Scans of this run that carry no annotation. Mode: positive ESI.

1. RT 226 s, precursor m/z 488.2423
Intense [> 50 %]: [229.1550,326.2061]
Moderate [15–50 %]: [116.0704,173.1297,226.1206,327.2098,340.1650,453.2467]
Faint [≤ 15 %]: [132.1043,200.1373,201.1212,201.1402,230.1560,275.1490,341.1595,425.2445,437.2200,454.2492]

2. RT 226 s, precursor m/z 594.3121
Intense [> 50 %]: [245.1120]
Moderate [15–50 %]: [215.1384,230.1142,246.1153,583.3165]
Faint [≤ 15 %]: [116.0712,213.0887,228.1329,229.1494,244.1268,263.1359,300.1189,318.1331,337.2262,342.1826,343.1844,365.2235,455.2576]

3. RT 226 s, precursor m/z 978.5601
Intense [> 50 %]: [326.2039]
Moderate [15–50 %]: [229.1534,327.2150,453.2482,650.2792,653.3649,654.3549,975.4723,976.4976,978.5555]
Faint [≤ 15 %]: [230.1124,397.2046,428.2141,454.2538,600.3500,625.3605,635.3587,651.2850]

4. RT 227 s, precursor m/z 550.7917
Intense [> 50 %]: [230.1138]
Moderate [15–50 %]: [337.2238,365.2170]
Faint [≤ 15 %]: [133.0606,136.0754,155.0815,183.1484,213.0852,217.1328,231.1154,235.1440,245.1269,252.1360,263.1398,338.2253,360.1901,366.2240,399.2029]

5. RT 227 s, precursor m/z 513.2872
Intense [> 50 %]: [245.1133]
Moderate [15–50 %]: [171.1486,455.2646]
Faint [≤ 15 %]: [199.1451,217.1329,227.1028,246.1174,342.1807,343.1848,358.2114,427.2659,456.2669,472.2928,486.2698]

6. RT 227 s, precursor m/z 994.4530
Intense [> 50 %]: [376.1842]
Moderate [15–50 %]: [261.1234,619.2711,994.4581]
Faint [≤ 15 %]: [233.1279,358.1294,359.1260,377.1897,389.2214,489.2642,505.2121,506.1959,591.2836,601.2734,618.2914,620.2797,879.3837,880.4059]

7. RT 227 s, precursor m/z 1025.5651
Intense [> 50 %]: [827.4299,1025.5657]
Moderate [15–50 %]: [781.4595,782.4611,828.4302]
Faint [≤ 15 %]: [245.1135,342.1846,356.1426,373.1717,455.2672,583.3253,584.3242,653.4003,654.4037,783.4655,829.4395]

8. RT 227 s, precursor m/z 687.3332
Intense [> 50 %]: [229.1521]
Moderate [15–50 %]: [230.1553,288.1218]
Faint [≤ 15 %]: [183.1457,186.1240,212.1022,213.1217,215.1381,217.0822,230.1080,244.1285,325.1947,326.2032,326.2419,343.1961,440.2391,684.3215,685.3555]

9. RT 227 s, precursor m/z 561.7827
Intense [> 50 %]: [230.1133,235.1438]
Moderate [15–50 %]: [136.0743,217.1326,236.1472,245.1276,263.1397,346.1576]
Faint [≤ 15 %]: [171.1501,215.1337,227.1037,229.1535,231.0949,337.2180,360.1843,361.1970,365.2208,430.7151]

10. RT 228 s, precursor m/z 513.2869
Intense [> 50 %]: [245.1134]
Moderate [15–50 %]: [171.1492,455.2646]
Faint [≤ 15 %]: [120.0804,199.1442,209.0925,217.1333,227.1023,246.1166,342.1814,343.1850,358.2117,427.2705,456.2685,472.2913,486.2690]

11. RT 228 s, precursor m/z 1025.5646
Intense [> 50 %]: [827.4279,1025.5653]
Moderate [15–50 %]: [781.4594,782.4625,828.4315]
Faint [≤ 15 %]: [245.1134,373.1716,455.2655,583.3217,584.3258,653.4037,654.4056,783.4631,827.5301,829.4343]

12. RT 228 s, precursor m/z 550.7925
Intense [> 50 %]: [230.1134]
Moderate [15–50 %]: [337.2220,365.2165]
Faint [≤ 15 %]: [133.0606,136.0746,155.0795,183.1494,213.0868,217.1323,231.1162,235.1440,245.1283,252.1327,263.1389,338.2260,366.2205,399.2007]

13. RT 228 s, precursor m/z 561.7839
Intense [> 50 %]: [230.1143,235.1428]
Moderate [15–50 %]: [136.0755,213.0867,217.1366,245.1246,263.1403,337.2236,365.2170]
Faint [≤ 15 %]: [215.1411,218.1371,219.1355,229.1552,231.1150,236.1458,346.1623,360.1940,455.2665]

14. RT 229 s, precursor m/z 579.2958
Intense [> 50 %]: [229.1569,230.1140]
Moderate [15–50 %]: [132.1028,167.0808,181.1380,209.1337,211.1410,212.1007,230.1578,245.1151,440.2506]
Faint [≤ 15 %]: [207.1098,215.1366,235.1452,251.1540,365.2166,373.1761,534.2170]

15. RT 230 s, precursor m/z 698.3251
Intense [> 50 %]: [229.1557]
Moderate [15–50 %]: [217.0822,230.1587,288.1208,440.2529]
Faint [≤ 15 %]: [120.0812,189.0828,211.1449,212.1044,230.1166,244.1310,245.1138,289.1193,395.2353,441.2510,462.2327,463.2302,554.7567]

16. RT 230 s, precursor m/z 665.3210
Intense [> 50 %]: [229.1563]
Moderate [15–50 %]: [203.1057,212.1045,230.1136,326.2062,440.2524,663.3209,665.3168]
Faint [≤ 15 %]: [116.0743,136.0784,211.1511,230.1584,309.1482,343.2066,441.2497,534.2185,547.2594,647.2919]

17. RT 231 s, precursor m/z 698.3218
Intense [> 50 %]: [229.1556]
Moderate [15–50 %]: [217.0819,288.1190,440.2497]
Faint [≤ 15 %]: [120.0656,212.1050,218.0869,230.1584,244.1295,289.1181,343.1987,423.2210,428.2195,441.2461,462.2328,472.2003,619.2723,698.3289]

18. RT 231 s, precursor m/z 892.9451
Intense [> 50 %]: [428.2145]
Moderate [15–50 %]: [429.2150]
Faint [≤ 15 %]: [134.0661,212.1410,230.1153,305.1594,323.1777,324.1914,331.1742,341.1817,410.2360,430.2167,547.3126,575.3040,645.3687,684.3624,685.3374,838.4279]

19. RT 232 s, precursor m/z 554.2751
Intense [> 50 %]: [230.1137]
Moderate [15–50 %]: [116.0701,136.0753,231.1171,337.2249,365.2169]
Faint [≤ 15 %]: [155.0816,183.1497,211.1450,213.0869,217.1320,233.1318,235.1438,245.1318,252.1365,263.1390,338.2275,366.2207]

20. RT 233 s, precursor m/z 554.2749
Intense [> 50 %]: [230.1130]
Moderate [15–50 %]: [136.0748,213.0887,231.1161,337.2216,338.2254,365.2210]
Faint [≤ 15 %]: [116.0687,183.1501,217.1324,235.1441,236.1500,245.1273,246.1308,252.1303,263.1395,366.2208,399.1983]

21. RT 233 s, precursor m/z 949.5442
Intense [> 50 %]: [213.1227]
Faint [≤ 15 %]: [214.1258,215.1375,229.1481,230.1131,263.1371,440.2483,527.2827,653.3386,653.3785,654.3686,656.3772,937.4216,947.5287]

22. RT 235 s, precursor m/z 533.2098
Intense [> 50 %]: [229.1553]
Moderate [15–50 %]: [146.0275,229.0634]
Faint [≤ 15 %]: [101.0706,147.0281,184.1546,186.1094,190.0720,230.1597,235.0977,244.1395,245.1242,256.1292,277.0659,295.1762,342.1766,376.1105,382.2176]

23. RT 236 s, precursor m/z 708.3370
Intense [> 50 %]: [229.1537]
Moderate [15–50 %]: [230.1148,344.1830,440.2498]
Faint [≤ 15 %]: [120.0797,212.1008,230.1537,241.0782,243.1354,244.1314,298.1695,323.1780,326.2061,331.1319,428.2157,429.2367,643.2641,661.2928]

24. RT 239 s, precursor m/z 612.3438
Intense [> 50 %]: [287.1494]
Moderate [15–50 %]: [259.1552,288.1522]
Faint [≤ 15 %]: [116.0695,136.0766,155.0796,211.1474,213.1246,229.1294,229.1566,234.1122,239.0774,243.1293,259.0902,260.1549,322.1843,328.1560,497.2943]

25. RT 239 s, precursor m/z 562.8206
Intense [> 50 %]: [171.1500,199.1441,227.1033,344.1794]
Moderate [15–50 %]: [118.0876,199.1082,230.1149,245.1151,263.1406,455.2610,472.2926]
Faint [≤ 15 %]: [155.0839,228.1079,229.1188,246.1172,264.1400,326.1747,342.1800]

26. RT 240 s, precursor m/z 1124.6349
Intense [> 50 %]: [1124.6387]
Moderate [15–50 %]: [781.4617,782.4673,926.5034,927.5024]
Faint [≤ 15 %]: [227.0995,244.1357,344.1761,455.2586,472.2439,473.2456,540.3161,583.3248,585.3357,783.4579,827.4297,828.4398,928.4849]

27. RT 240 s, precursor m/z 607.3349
Intense [> 50 %]: [230.1123]
Moderate [15–50 %]: [365.2175]
Faint [≤ 15 %]: [86.0993,116.0712,128.1097,136.0773,211.1438,213.0878,218.1349,229.1523,231.1151,244.1255,245.1170,326.2067,337.2224,400.2049,491.7609,595.7694]

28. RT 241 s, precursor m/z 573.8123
Intense [> 50 %]: [171.1495,199.1444,474.7443,475.2463]
Moderate [15–50 %]: [227.1038,230.1148,344.1823,475.7477]
Faint [≤ 15 %]: [118.0854,195.1138,199.1080,200.1508,229.1168,342.1813,345.1872,425.2101,426.2193,455.2650]

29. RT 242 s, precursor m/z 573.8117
Intense [> 50 %]: [171.1490,199.1445,344.1827,474.7453]
Moderate [15–50 %]: [199.1078,227.1035,230.1124,245.1155,426.2183,475.2469,475.7475]
Faint [≤ 15 %]: [126.0541,172.1548,200.1479,228.1074,326.1684,342.1840,345.1870]

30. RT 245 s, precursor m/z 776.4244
Intense [> 50 %]: [245.1132]
Moderate [15–50 %]: [583.3232,725.4190]
Faint [≤ 15 %]: [203.1003,215.1375,230.1117,246.1163,331.1626,342.1866,373.1746,395.2745,430.2292,527.2971,584.3205,626.3417,707.4056,708.3981,726.4336]

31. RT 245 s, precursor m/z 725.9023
Intense [> 50 %]: [245.1136]
Moderate [15–50 %]: [230.1137,624.3745]
Faint [≤ 15 %]: [148.0591,229.1540,246.1134,331.1585,341.1909,355.1591,373.1760,455.2698,525.2867,526.3129,583.3344,584.3220,606.3701,625.3721,724.3767]

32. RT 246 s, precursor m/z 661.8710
Intense [> 50 %]: [245.1138]
Faint [≤ 15 %]: [230.1133,246.1155,298.1732,355.1616,373.1711,397.2447,496.3123,583.3221,584.3233]

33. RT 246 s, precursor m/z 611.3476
Intense [> 50 %]: [245.1142]
Faint [≤ 15 %]: [102.0542,169.1344,201.1201,214.1255,229.1536,242.1495,244.1338,246.1190,247.1175,296.1949,344.1820,355.1596,356.1581,395.2576,395.2901,455.2682,583.3337]

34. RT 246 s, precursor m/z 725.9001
Intense [> 50 %]: [245.1143]
Moderate [15–50 %]: [246.1150,583.3239,624.3704]
Faint [≤ 15 %]: [153.0926,183.1530,213.1237,229.1557,237.1204,244.1298,277.1537,342.1709,363.1404,373.1731,409.2159,577.1847,622.0377,625.3597]

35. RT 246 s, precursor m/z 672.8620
Intense [> 50 %]: [245.1149,473.2781]
Moderate [15–50 %]: [229.1528,246.1230,298.1750,397.2398,474.2715,496.3130]
Faint [≤ 15 %]: [101.0689,197.1266,199.1031,230.1152,296.1972,343.1888,344.1812,398.2437,497.3122,583.3427]

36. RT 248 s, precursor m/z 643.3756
Intense [> 50 %]: [155.0841,215.1372,229.1555,245.1143,342.2395,343.2494]
Moderate [15–50 %]: [136.0711,165.0528,182.0838,183.1515,199.1055,211.1467,230.1621,244.1273,263.1364,326.2252,344.1920,624.9648]

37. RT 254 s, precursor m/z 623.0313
Intense [> 50 %]: [540.0054,623.0319]
Moderate [15–50 %]: [393.9715,455.9879,475.9923,477.9905,558.0164]
Faint [≤ 15 %]: [289.9457,331.9540,351.9596,373.9668,395.9642,413.9786,415.9717,416.9563,457.9835,478.9877,541.0127]

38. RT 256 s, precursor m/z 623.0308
Intense [> 50 %]: [540.0087,623.0320]
Moderate [15–50 %]: [393.9702,455.9861,475.9927,477.9889,558.0165]
Faint [≤ 15 %]: [289.9433,331.9558,351.9597,353.9562,395.9643,413.9741,415.9789,457.9840,478.9887,541.0076,559.0175]

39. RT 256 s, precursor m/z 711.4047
Intense [> 50 %]: [344.1835]
Moderate [15–50 %]: [227.1030,496.3102]
Faint [≤ 15 %]: [199.1056,229.1144,229.1538,244.1318,345.1897,397.2448,468.3285,472.2394,583.3237]

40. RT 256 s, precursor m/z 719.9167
Intense [> 50 %]: [344.1801]
Moderate [15–50 %]: [244.1355,245.1162,345.1812,397.2461,496.3092,583.3281]
Faint [≤ 15 %]: [199.1087,227.1113,229.1225,230.1277,246.1150,310.1343,335.0723,409.2083,472.2299,497.3162,508.2682]

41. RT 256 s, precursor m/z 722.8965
Intense [> 50 %]: [344.1811]
Moderate [15–50 %]: [227.1036,298.1779,345.1775,397.2417,496.3167,583.3268]
Faint [≤ 15 %]: [86.0978,228.1137,230.1127,244.1224,245.1232,282.1761,326.1710,326.2166,360.1933,497.3260,721.3552]

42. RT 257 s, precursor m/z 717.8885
Intense [> 50 %]: [245.1150]
Moderate [15–50 %]: [227.1021,244.1262,344.1821,345.1792,409.2048,508.2780,583.3256,607.3431]
Faint [≤ 15 %]: [197.1321,246.1188,381.2079,455.2742,496.3175,509.2807,584.3247,608.3544,682.4081]

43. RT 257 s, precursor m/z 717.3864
Intense [> 50 %]: [245.1132]
Moderate [15–50 %]: [344.1837,409.2087,508.2752,583.3236,607.3497]
Faint [≤ 15 %]: [148.0590,229.1530,246.1179,381.2152,410.2130,455.2642,472.2993,496.3291,509.2762,584.3351,608.3483,682.3885]

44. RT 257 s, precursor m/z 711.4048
Intense [> 50 %]: [344.1819]
Moderate [15–50 %]: [227.1035,345.1827,496.3149]
Faint [≤ 15 %]: [86.0942,101.0749,195.1129,229.1549,242.1510,245.1133,247.1311,261.1380,286.1718,327.1777,397.2402,497.3099,583.3206,663.7153]

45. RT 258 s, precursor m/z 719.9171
Intense [> 50 %]: [245.1128]
Moderate [15–50 %]: [344.1808,409.2054,508.2755,583.3232,584.3275,607.3450]
Faint [≤ 15 %]: [197.1292,227.1031,246.1167,310.1393,342.1821,381.2114,410.2126,455.2636,480.2849,509.2765,608.3530]

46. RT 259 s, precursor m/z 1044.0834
Intense [> 50 %]: [245.1131]
Moderate [15–50 %]: [827.4231]
Faint [≤ 15 %]: [191.0886,373.1714,374.1765,507.2461,583.3260,682.3785,809.4283,828.4371,829.4186,910.7218,1022.5166,1032.0629]

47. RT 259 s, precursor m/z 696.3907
Intense [> 50 %]: [245.1140]
Moderate [15–50 %]: [200.1419,583.3300]
Faint [≤ 15 %]: [86.0958,228.1349,230.1183,246.1133,247.1102,308.1911,332.1543,342.1758,344.1619,413.1679,455.2118,455.2699,472.2930,584.3203,622.0176]

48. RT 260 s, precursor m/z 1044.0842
Intense [> 50 %]: [245.1132]
Moderate [15–50 %]: [827.4337,828.4385]
Faint [≤ 15 %]: [246.1189,373.1783,583.3257,584.3155,829.4282,926.4898,927.4991,927.5422,1044.0879]

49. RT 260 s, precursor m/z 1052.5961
Intense [> 50 %]: [245.1140]
Moderate [15–50 %]: [373.1660,827.4322,828.4194]
Faint [≤ 15 %]: [308.2024,326.2122,346.1642,357.1490,527.2087,682.3837,736.3757,829.4528,926.4827]

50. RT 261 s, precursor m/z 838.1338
Intense [> 50 %]: [245.1145]
Moderate [15–50 %]: [246.1169,583.3169,644.0121,653.3632]
Faint [≤ 15 %]: [173.0764,186.0749,245.0652,247.1197,296.1899,360.1941,453.2558,455.2677,540.2726,654.3732,688.8954,778.0347,827.4360]

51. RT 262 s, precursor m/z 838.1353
Intense [> 50 %]: [245.1131]
Moderate [15–50 %]: [246.1160,583.3261,653.3605]
Faint [≤ 15 %]: [229.1571,340.1588,341.1368,342.1728,342.1944,344.1804,427.2593,472.2893,584.3280,585.3179,644.0150,654.3506,789.8995,827.4393]

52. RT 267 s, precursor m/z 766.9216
Intense [> 50 %]: [344.1812,508.2795,607.3465]
Moderate [15–50 %]: [345.1837,381.2111,409.2076,509.2804,583.3239,584.3260,608.3530]
Faint [≤ 15 %]: [169.1293,227.1003,310.1385,326.1709,346.1845,455.2700,585.3209,609.3580]

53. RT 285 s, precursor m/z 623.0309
Intense [> 50 %]: [540.0059,623.0317]
Moderate [15–50 %]: [393.9702,475.9920,477.9899,558.0172]
Faint [≤ 15 %]: [125.9913,289.9422,331.9529,351.9618,353.9579,411.9802,413.9778,415.9717,455.9862,457.9819,476.9936,541.0082]

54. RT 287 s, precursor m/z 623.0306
Intense [> 50 %]: [540.0048,623.0311]
Moderate [15–50 %]: [393.9709,455.9862,475.9946,477.9881,558.0147]
Faint [≤ 15 %]: [289.9420,331.9537,351.9634,373.9639,395.9648,413.9741,415.9702,416.9652,457.9814,478.9876,541.0093]

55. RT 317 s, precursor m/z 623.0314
Intense [> 50 %]: [540.0059,623.0331]
Moderate [15–50 %]: [393.9716,413.9785,455.9893,475.9933,477.9880,558.0186]
Faint [≤ 15 %]: [269.9365,289.9435,331.9536,351.9601,353.9550,373.9642,395.9657,415.9711,457.9867,541.0068]

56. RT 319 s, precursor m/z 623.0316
Intense [> 50 %]: [540.0051,623.0319]
Moderate [15–50 %]: [393.9704,413.9758,415.9748,455.9880,475.9939,477.9923,558.0173]
Faint [≤ 15 %]: [289.9433,329.9594,331.9533,351.9623,353.9550,395.9679,457.9846,478.9865,541.0065]

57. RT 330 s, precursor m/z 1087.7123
Intense [> 50 %]: [566.3432]
Moderate [15–50 %]: [567.3495,1087.7207]
Faint [≤ 15 %]: [568.3538]

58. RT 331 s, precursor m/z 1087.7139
Intense [> 50 %]: [566.3442]
Moderate [15–50 %]: [567.3480,1087.7209]
Faint [≤ 15 %]: [564.3248,568.3479]

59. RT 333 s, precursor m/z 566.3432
Intense [> 50 %]: [566.3438]
Faint [≤ 15 %]: [103.0588,115.9598,346.8411,531.3317]

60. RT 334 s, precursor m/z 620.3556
Intense [> 50 %]: [540.0078]
Moderate [15–50 %]: [393.9694,455.9871,475.9926,477.9895,558.0154]
Faint [≤ 15 %]: [289.9431,331.9551,351.9608,353.9538,391.9749,395.9666,413.9764,415.9741,457.9843,478.9845,541.0125,559.0175]

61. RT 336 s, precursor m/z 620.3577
Intense [> 50 %]: [540.0060]
Moderate [15–50 %]: [455.9875,475.9904,477.9886,558.0168]
Faint [≤ 15 %]: [274.9343,289.9449,291.9450,331.9517,351.9603,353.9546,393.9708,395.9750,413.9757,415.9734,457.9824,478.9847,541.0112]

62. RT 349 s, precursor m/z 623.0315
Intense [> 50 %]: [540.0059,623.0329]
Moderate [15–50 %]: [393.9710,455.9892,475.9923,477.9899,558.0171]
Faint [≤ 15 %]: [289.9447,290.9232,331.9538,333.9504,351.9607,395.9653,413.9771,415.9740,457.9856,478.9968,541.0118]

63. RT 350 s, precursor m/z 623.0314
Intense [> 50 %]: [540.0072,623.0316]
Moderate [15–50 %]: [393.9693,455.9870,475.9912,477.9893,558.0150]
Faint [≤ 15 %]: [289.9437,331.9547,351.9597,353.9611,373.9648,413.9772,415.9714,457.9850,478.9831,541.0140,559.0212]

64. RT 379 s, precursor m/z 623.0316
Intense [> 50 %]: [540.0058,623.0308]
Moderate [15–50 %]: [393.9706,455.9884,475.9931,477.9899,558.0157]
Faint [≤ 15 %]: [289.9412,331.9550,351.9612,353.9588,373.9606,413.9755,415.9732,457.9802,478.9940,541.0078,559.0258]

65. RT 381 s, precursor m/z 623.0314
Intense [> 50 %]: [540.0066,623.0316]
Moderate [15–50 %]: [393.9719,415.9733,455.9868,475.9930,477.9870,558.0165]
Faint [≤ 15 %]: [289.9421,329.9558,331.9545,351.9602,353.9596,373.9619,413.9772,457.9825,478.9832,541.0076]

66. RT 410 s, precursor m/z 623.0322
Intense [> 50 %]: [540.0062,623.0310]
Moderate [15–50 %]: [393.9702,413.9792,455.9871,475.9944,477.9904,558.0142]
Faint [≤ 15 %]: [248.9750,289.9438,331.9522,351.9588,353.9574,415.9712,457.9812,478.9864,541.0075,559.0255]

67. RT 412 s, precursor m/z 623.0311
Intense [> 50 %]: [540.0076,623.0317]
Moderate [15–50 %]: [393.9707,455.9864,475.9928,477.9897,558.0152]
Faint [≤ 15 %]: [329.9610,331.9552,333.9531,351.9608,353.9562,373.9639,413.9790,415.9722,457.9866,478.9840,541.0045]

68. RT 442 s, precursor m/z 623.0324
Intense [> 50 %]: [540.0052,623.0311]
Moderate [15–50 %]: [393.9726,455.9897,475.9913,477.9901,558.0162]
Faint [≤ 15 %]: [289.9441,291.9413,331.9521,351.9597,353.9555,395.9677,413.9780,415.9713,457.9798,478.9811,541.0119]

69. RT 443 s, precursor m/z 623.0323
Intense [> 50 %]: [540.0078,623.0319]
Moderate [15–50 %]: [393.9719,475.9945,477.9902,558.0175]
Faint [≤ 15 %]: [289.9432,290.9287,291.9351,331.9521,354.9429,395.9662,413.9748,415.9740,455.9869,457.9881,541.0065,559.0142]

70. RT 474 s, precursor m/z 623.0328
Intense [> 50 %]: [540.0049,623.0305]
Moderate [15–50 %]: [393.9712,455.9902,475.9941,477.9892,558.0176]
Faint [≤ 15 %]: [287.9489,289.9433,309.9492,331.9592,351.9612,352.9462,353.9512,395.9621,413.9749,415.9715,541.0085]

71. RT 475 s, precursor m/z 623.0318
Intense [> 50 %]: [540.0057,623.0336]
Moderate [15–50 %]: [393.9688,455.9910,475.9912,477.9891,558.0177]
Faint [≤ 15 %]: [125.9923,331.9535,351.9578,353.9528,373.9639,395.9651,413.9804,415.9745,457.9859,541.0074,559.0190]

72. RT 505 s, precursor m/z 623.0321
Intense [> 50 %]: [540.0039,623.0312]
Moderate [15–50 %]: [393.9718,413.9784,415.9744,455.9860,475.9918,477.9868,558.0172]
Faint [≤ 15 %]: [269.9383,289.9424,329.9632,331.9533,333.9507,353.9599,457.9833,478.9901,541.0066]

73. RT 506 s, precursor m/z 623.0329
Intense [> 50 %]: [540.0061,623.0311]
Moderate [15–50 %]: [393.9727,415.9710,455.9867,475.9930,477.9898,558.0151]
Faint [≤ 15 %]: [125.9904,269.9381,289.9450,329.9583,331.9551,351.9594,413.9738,457.9806,541.0081,559.0208]

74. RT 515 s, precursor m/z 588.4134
Intense [> 50 %]: [588.4150]
Moderate [15–50 %]: [586.0539]

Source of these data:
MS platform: maXis
Sample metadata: treatment: Leucochoic acid; setting: bioreactor; time: 12 h
Title: Bile Acid Bioreactor Samples
Tags: Bile Acids
